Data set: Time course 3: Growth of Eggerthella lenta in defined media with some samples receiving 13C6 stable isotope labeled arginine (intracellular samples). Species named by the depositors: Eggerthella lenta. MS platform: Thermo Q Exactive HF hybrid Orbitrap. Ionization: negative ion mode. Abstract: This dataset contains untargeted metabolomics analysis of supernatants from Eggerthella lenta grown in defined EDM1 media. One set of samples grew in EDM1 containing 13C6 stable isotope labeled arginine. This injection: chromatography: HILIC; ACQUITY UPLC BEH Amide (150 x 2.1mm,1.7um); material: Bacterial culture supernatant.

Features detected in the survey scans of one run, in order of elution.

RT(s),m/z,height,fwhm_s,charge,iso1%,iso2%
317,215.074,1.4e4,87,-,-,-
317,111.009,4.5e4,28,-,-,-
317,91.000,2.0e4,5,-,-,-
317,357.931,2.0e4,32,-,-,-
317,212.135,1.7e4,4,-,-,-
317,146.972,1.5e4,22,-,-,-
319,142.999,7.4e4,29,-,-,-
320,276.036,3.8e4,28,-,-,-
320,187.813,2.8e4,43,-,-,-
320,212.017,2.3e4,19,-,-,-
320,335.862,1.7e4,74,-,-,-
320,189.809,1.6e4,45,-,-,-
320,206.922,1.5e4,64,-,-,-
320,258.026,1.4e4,23,-,-,-
320,158.028,1.4e4,6,-,-,-
320,85.030,1.7e4,26,-,-,-
321,205.994,3.3e4,29,-,-,-
321,185.949,1.4e4,26,-,-,-
322,130.051,1.6e5,10,-,-,-
322,214.997,3.9e4,52,-,-,-
323,115.921,9.6e4,25,-,-,-
323,216.994,1.6e4,31,-,-,-
324,145.026,7.9e4,4,-,-,-
324,203.104,3.5e4,47,-,-,-
324,293.013,3.3e4,42,-,-,-
325,90.989,5.1e4,4,-,-,-
325,91.021,4.6e4,5,-,-,-
326,122.894,4.3e4,47,-,-,-
326,212.063,1.6e4,14,-,-,-
326,195.895,1.5e4,61,-,-,-
327,140.986,6.5e4,15,-,-,-
327,281.950,1.8e4,54,-,-,-
328,186.864,2.9e4,62,-,-,-
329,118.030,1.5e4,68,-,-,-
329,197.890,1.9e5,82,-,-,-
329,388.842,2.4e4,17,-,-,-
329,187.871,1.5e4,5,-,-,-
330,130.051,1.4e5,4,-,-,-
330,189.865,1.6e4,13,-,-,-
330,214.824,1.5e4,22,-,-,-
332,187.907,2.6e4,16,-,-,-
332,189.866,1.6e4,4,-,-,-
332,117.042,1.6e4,64,-,-,-
333,102.020,1.2e5,20,-,-,-
333,114.056,3.2e4,98,-,-,-
333,112.988,2.6e4,12,-,-,-
333,117.021,1.5e4,10,-,-,-
334,194.046,4.0e4,4,-,-,-
334,150.056,1.6e4,4,-,-,-
335,146.028,2.1e4,24,-,-,-
335,61.980,3.5e4,11,-,-,-
335,162.940,1.7e4,67,-,-,-
335,271.921,1.6e4,18,-,-,-
336,124.984,3.4e4,58,-,-,-
336,112.964,1.8e4,19,-,-,-
336,189.812,1.6e4,14,-,-,-
336,116.996,1.5e4,17,-,-,-
337,89.025,1.3e5,9,-,-,-
337,140.986,6.5e4,7,-,-,-
337,403.832,1.5e4,41,-,-,-
340,130.051,1.7e5,5,-,-,-
340,140.986,6.4e4,8,-,-,-
340,131.091,2.7e4,96,-,-,-
340,189.854,2.6e4,11,-,-,-
340,212.131,2.3e4,23,-,-,-
340,207.051,2.2e4,45,-,-,-
340,204.070,1.8e4,7,-,-,-
340,146.972,1.7e4,8,-,-,-
340,190.977,1.5e4,19,-,-,-
340,385.845,1.4e4,52,-,-,-
340,196.894,1.4e4,26,-,-,-
340,113.009,1.6e4,18,-,-,-
341,236.901,1.5e4,61,-,-,-
344,146.933,1.7e4,36,-,-,-
344,61.979,5.0e4,6,-,-,-
344,187.857,4.3e4,4,-,-,-
344,189.809,1.9e4,14,-,-,-
344,364.873,1.8e4,26,-,-,-
344,162.836,1.8e4,4,-,-,-
344,214.875,1.6e4,4,-,-,-
344,74.025,1.4e4,96,-,-,-
345,212.019,2.4e4,44,-,-,-
347,191.050,3.1e4,5,-,-,-
347,192.911,2.1e4,50,-,-,-
347,111.020,2.0e5,41,-,-,-
347,89.025,1.4e5,15,-,-,-
347,148.044,7.4e4,64,-,-,-
347,84.009,4.6e4,48,-,-,-
347,165.892,2.5e4,35,-,-,-
347,187.911,2.3e4,8,-,-,-
347,187.851,1.9e4,11,-,-,-
347,167.889,1.8e4,35,-,-,-
348,126.881,8.7e4,44,-,-,-
348,150.056,6.5e4,4,-,-,-
348,240.856,1.5e4,44,-,-,-
349,189.866,1.6e4,13,-,-,-
350,162.023,5.5e4,18,-,-,-
350,101.981,2.7e4,41,-,-,-
350,114.020,1.5e4,112,-,-,-
350,117.042,1.5e4,58,-,-,-
